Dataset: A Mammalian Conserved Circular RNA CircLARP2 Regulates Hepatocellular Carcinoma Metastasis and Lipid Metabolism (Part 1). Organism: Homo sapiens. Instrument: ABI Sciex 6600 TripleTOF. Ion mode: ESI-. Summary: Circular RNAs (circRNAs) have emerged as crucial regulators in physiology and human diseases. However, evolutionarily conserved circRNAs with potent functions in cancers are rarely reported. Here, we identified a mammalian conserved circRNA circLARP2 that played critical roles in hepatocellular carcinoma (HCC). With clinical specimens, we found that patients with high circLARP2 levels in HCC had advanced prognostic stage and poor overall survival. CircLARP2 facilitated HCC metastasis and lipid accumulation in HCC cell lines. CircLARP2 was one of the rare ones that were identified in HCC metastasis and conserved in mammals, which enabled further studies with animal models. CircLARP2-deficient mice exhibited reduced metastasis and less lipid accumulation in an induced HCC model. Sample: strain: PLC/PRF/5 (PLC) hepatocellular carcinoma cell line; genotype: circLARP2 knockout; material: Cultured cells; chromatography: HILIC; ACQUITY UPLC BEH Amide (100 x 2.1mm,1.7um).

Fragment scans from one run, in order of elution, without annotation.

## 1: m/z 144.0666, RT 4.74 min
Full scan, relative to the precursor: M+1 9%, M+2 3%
60.0208 (100.0)

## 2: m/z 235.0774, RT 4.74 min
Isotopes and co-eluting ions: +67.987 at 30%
46.9955 (100.0) 129.0379 (50.0)

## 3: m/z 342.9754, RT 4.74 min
128.0343 (100.0) 160.0606 (3.3)

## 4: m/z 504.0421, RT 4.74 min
111.0178 (7.9) 128.0359 (100.0) 160.0624 (4.7) 293.0670 (3.2)

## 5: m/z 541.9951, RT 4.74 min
61.9874 (7.5) 128.0343 (100.0) 148.0431 (30.2) 160.0588 (53.1) 161.0612 (7.5) 174.9920 (7.5) 246.0142 (7.5) 262.0087 (7.5) 279.0488 (15.1) 299.9724 (30.2)
311.0758 (22.6) 317.0822 (7.5) 342.9661 (22.6) 343.1119 (66.3) 347.0612 (7.5) 444.2120 (7.5)

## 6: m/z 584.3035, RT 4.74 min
89.0261 (40.0) 128.0327 (40.0) 148.0465 (20.0) 160.0553 (40.0) 160.0677 (20.0) 217.1214 (20.0) 288.0515 (20.0) 343.0833 (20.0) 343.1015 (20.0) 427.0387 (20.0)
542.2827 (20.0) 584.3087 (100.0)

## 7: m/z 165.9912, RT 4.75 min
92.0355 (100.0) 108.0181 (100.0)

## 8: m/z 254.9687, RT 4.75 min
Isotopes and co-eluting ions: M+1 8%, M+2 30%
59.0137 (100.0) 128.0343 (4.0)

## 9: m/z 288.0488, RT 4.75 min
43.0194 (5.3) 59.0159 (7.2) 89.0261 (100.0) 128.0327 (57.8)

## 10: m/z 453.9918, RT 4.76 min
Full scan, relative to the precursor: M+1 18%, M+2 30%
59.0148 (14.6) 128.0359 (100.0) 156.9911 (13.5) 160.0588 (61.7) 258.0413 (3.2)

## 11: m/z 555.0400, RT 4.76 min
89.0222 (3.8) 128.0327 (85.6) 156.9876 (14.7) 160.0606 (100.0) 161.0612 (3.8) 258.0435 (10.6) 259.0421 (3.8) 359.0846 (12.5) 359.0979 (3.8)

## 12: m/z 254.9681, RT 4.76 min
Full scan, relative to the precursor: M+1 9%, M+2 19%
59.0137 (100.0)

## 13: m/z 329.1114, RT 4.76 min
59.0127 (53.1) 128.0343 (100.0) 130.0519 (4.1) 130.0839 (63.8) 131.0923 (8.1) 160.0624 (4.1) 171.0130 (4.1)

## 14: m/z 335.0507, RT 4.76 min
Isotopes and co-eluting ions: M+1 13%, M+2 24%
46.9965 (100.0) 59.0127 (4.3) 100.0369 (8.5) 128.0327 (56.9) 130.0919 (25.7) 148.0448 (41.5) 275.0402 (4.3)

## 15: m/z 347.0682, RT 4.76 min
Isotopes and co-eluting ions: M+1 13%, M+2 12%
46.9965 (68.4) 100.0369 (3.0) 128.0359 (100.0) 148.0448 (38.9)

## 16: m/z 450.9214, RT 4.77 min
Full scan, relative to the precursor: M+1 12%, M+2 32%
59.0127 (59.6) 156.9912 (100.0)

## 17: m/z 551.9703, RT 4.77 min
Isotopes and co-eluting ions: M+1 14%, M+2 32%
59.0137 (17.6) 128.0359 (46.8) 156.9912 (100.0) 157.9928 (10.2) 158.9851 (5.8) 160.0588 (66.6) 254.9695 (4.5) 258.0390 (52.1)

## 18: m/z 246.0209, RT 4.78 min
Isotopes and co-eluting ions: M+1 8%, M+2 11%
46.9975 (100.0) 59.0127 (7.8) 148.0466 (7.3)

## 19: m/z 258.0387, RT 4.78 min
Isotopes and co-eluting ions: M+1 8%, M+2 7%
59.0127 (5.4) 74.0267 (4.3) 128.0343 (100.0)

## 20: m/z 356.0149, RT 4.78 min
59.0137 (37.7) 60.0164 (9.8) 128.0343 (100.0) 141.0180 (5.6) 160.0606 (8.4)

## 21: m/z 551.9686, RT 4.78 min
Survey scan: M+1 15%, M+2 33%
59.0148 (13.1) 128.0343 (29.9) 156.9912 (100.0) 157.9928 (9.2) 158.9905 (5.6) 160.0624 (39.6) 258.0390 (36.4)

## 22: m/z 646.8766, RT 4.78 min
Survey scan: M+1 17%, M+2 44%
59.0159 (3.6) 156.9912 (100.0) 254.9672 (15.5) 352.9443 (12.8)

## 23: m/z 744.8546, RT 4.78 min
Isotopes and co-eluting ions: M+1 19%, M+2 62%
156.9894 (100.0) 254.9650 (27.2) 352.9470 (58.8) 450.9213 (13.7)

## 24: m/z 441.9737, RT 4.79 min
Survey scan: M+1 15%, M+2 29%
59.0148 (6.1) 141.0147 (9.0) 148.0431 (100.0)

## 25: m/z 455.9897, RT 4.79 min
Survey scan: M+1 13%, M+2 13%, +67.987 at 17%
59.0170 (37.4) 60.0175 (4.9) 61.9874 (4.9) 61.9941 (4.9) 128.0359 (100.0) 130.0359 (4.9) 148.0448 (42.8) 156.9876 (29.8) 157.9928 (4.9) 158.9869 (9.7)
159.9913 (7.3) 160.0624 (86.6) 165.9881 (9.7) 246.0164 (7.3) 258.0390 (7.3) 263.9638 (4.9) 263.9729 (4.9)

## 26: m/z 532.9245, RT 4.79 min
59.0137 (11.4) 128.0407 (3.9) 141.0180 (100.0) 156.9912 (27.8) 160.0642 (3.9) 238.9926 (6.3)

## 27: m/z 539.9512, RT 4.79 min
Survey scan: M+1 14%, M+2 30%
46.9946 (3.2) 59.0159 (3.2) 141.0163 (21.0) 148.0466 (100.0) 156.9947 (21.1) 246.0208 (51.4) 342.9714 (3.2)

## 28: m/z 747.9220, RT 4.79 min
59.0127 (3.3) 128.0359 (3.3) 156.9912 (100.0) 157.9981 (10.1) 158.9905 (10.5) 159.9931 (3.3) 160.0606 (8.4) 254.9650 (12.7) 255.9734 (4.4) 256.9702 (4.4)
257.9713 (3.3) 258.0413 (83.0) 259.0422 (5.5) 294.9028 (4.4) 296.8897 (3.3) 352.9417 (28.5) 353.9455 (13.1) 354.9428 (19.4) 355.9442 (11.0) 356.0211 (14.6)
356.9417 (3.3) 392.8800 (12.8) 393.8861 (5.5) 394.8712 (8.3) 450.9213 (5.9) 452.9107 (3.3) 453.9250 (3.3) 453.9908 (13.0) 490.8529 (6.1) 491.8527 (3.3)
491.8683 (3.3) 492.8566 (12.2)

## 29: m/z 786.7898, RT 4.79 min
59.0191 (6.4) 156.9912 (71.7) 157.9928 (3.2) 158.9852 (6.4) 159.9895 (3.2) 160.0589 (3.2) 254.9717 (16.1) 258.0323 (33.7) 259.0354 (3.2) 294.9052 (12.9)
296.9018 (6.4) 352.9258 (6.4) 352.9443 (16.1) 352.9602 (6.4) 353.9482 (6.4) 354.9508 (9.7) 355.9389 (3.2) 356.0184 (9.7) 392.8773 (100.0) 393.8777 (6.4)
394.8740 (45.9) 395.8686 (6.4) 448.8499 (12.9) 452.9256 (6.4) 453.9130 (6.4) 453.9968 (9.7) 490.8466 (70.5) 491.8527 (6.4) 492.8535 (93.3) 493.9178 (6.4)
546.8142 (9.7) 546.8471 (6.4) 588.8145 (16.1) 588.8417 (9.7) 590.7834 (6.4) 590.8279 (36.6)

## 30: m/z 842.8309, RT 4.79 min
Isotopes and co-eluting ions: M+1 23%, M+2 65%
156.9912 (57.8) 254.9672 (14.9) 352.9443 (100.0) 450.9183 (53.0) 548.9027 (13.5)

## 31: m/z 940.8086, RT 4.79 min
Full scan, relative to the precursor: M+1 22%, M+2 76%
156.9894 (26.3) 254.9672 (20.9) 352.9443 (83.3) 450.9272 (100.0) 548.8961 (52.0) 646.8817 (18.9)

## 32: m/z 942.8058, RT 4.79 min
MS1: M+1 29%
156.9912 (48.7) 158.9852 (3.1) 254.9717 (12.9) 256.9612 (3.1) 256.9702 (3.1) 258.0458 (3.1) 352.9470 (91.4) 353.9482 (4.6) 353.9693 (3.1) 354.9455 (54.9)
355.9469 (3.1) 392.8800 (4.6) 450.9272 (100.0) 451.9184 (6.2) 452.9196 (75.0) 453.9818 (6.2) 490.8591 (6.2) 548.8961 (44.9) 549.8776 (3.1) 550.8962 (77.5)
551.9025 (3.1) 551.9653 (4.6) 588.8315 (32.1) 646.8745 (14.5) 647.8755 (3.1) 648.8237 (3.0) 648.8595 (22.5) 686.8018 (25.9) 687.8185 (3.1) 746.7997 (3.1)
747.8523 (3.1) 784.7867 (3.1) 882.4069 (3.1)

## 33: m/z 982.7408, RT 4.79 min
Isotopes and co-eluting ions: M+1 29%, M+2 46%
156.9929 (19.5) 254.9784 (5.0) 352.9417 (14.8) 354.9375 (7.5) 392.8773 (5.0) 394.8935 (7.5) 450.9153 (19.4) 450.9422 (10.0) 452.9077 (7.5) 490.8653 (16.9)
491.8589 (5.0) 492.8597 (19.7) 546.8208 (5.0) 546.8503 (7.5) 548.8895 (5.0) 550.8830 (10.0) 588.8281 (57.2) 589.8651 (5.0) 590.8347 (82.6) 644.7963 (14.8)
646.8745 (5.0) 648.8881 (5.0) 686.8054 (63.5) 687.8221 (7.5) 688.8101 (100.0) 689.7951 (5.0) 689.8394 (7.5) 689.8763 (5.0) 689.8984 (5.0) 742.7809 (15.8)
784.7631 (7.5) 784.7906 (16.7) 784.8300 (5.0) 786.8035 (46.5) 787.8009 (5.0) 840.7490 (7.5)

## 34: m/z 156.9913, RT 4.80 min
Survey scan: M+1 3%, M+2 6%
59.0191 (100.0)

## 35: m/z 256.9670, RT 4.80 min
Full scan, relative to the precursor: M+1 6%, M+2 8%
59.0137 (100.0) 61.0188 (3.1)

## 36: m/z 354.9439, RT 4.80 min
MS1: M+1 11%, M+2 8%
59.0137 (100.0) 156.9912 (8.6) 158.9887 (4.5)

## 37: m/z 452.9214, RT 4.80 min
59.0137 (100.0) 156.9912 (97.9) 158.9887 (25.5)

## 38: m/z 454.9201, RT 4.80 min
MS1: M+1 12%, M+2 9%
59.0137 (71.9) 128.0359 (12.4) 156.9912 (100.0) 157.9945 (4.3) 158.9940 (53.8) 160.0624 (5.9)

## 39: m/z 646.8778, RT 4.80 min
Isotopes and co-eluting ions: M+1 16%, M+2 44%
59.0148 (4.0) 156.9912 (100.0) 254.9672 (15.9) 352.9417 (9.7)

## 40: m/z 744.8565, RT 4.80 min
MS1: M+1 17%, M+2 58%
59.0137 (4.1) 156.9912 (100.0) 254.9672 (30.6) 352.9470 (83.9) 450.9213 (14.9)
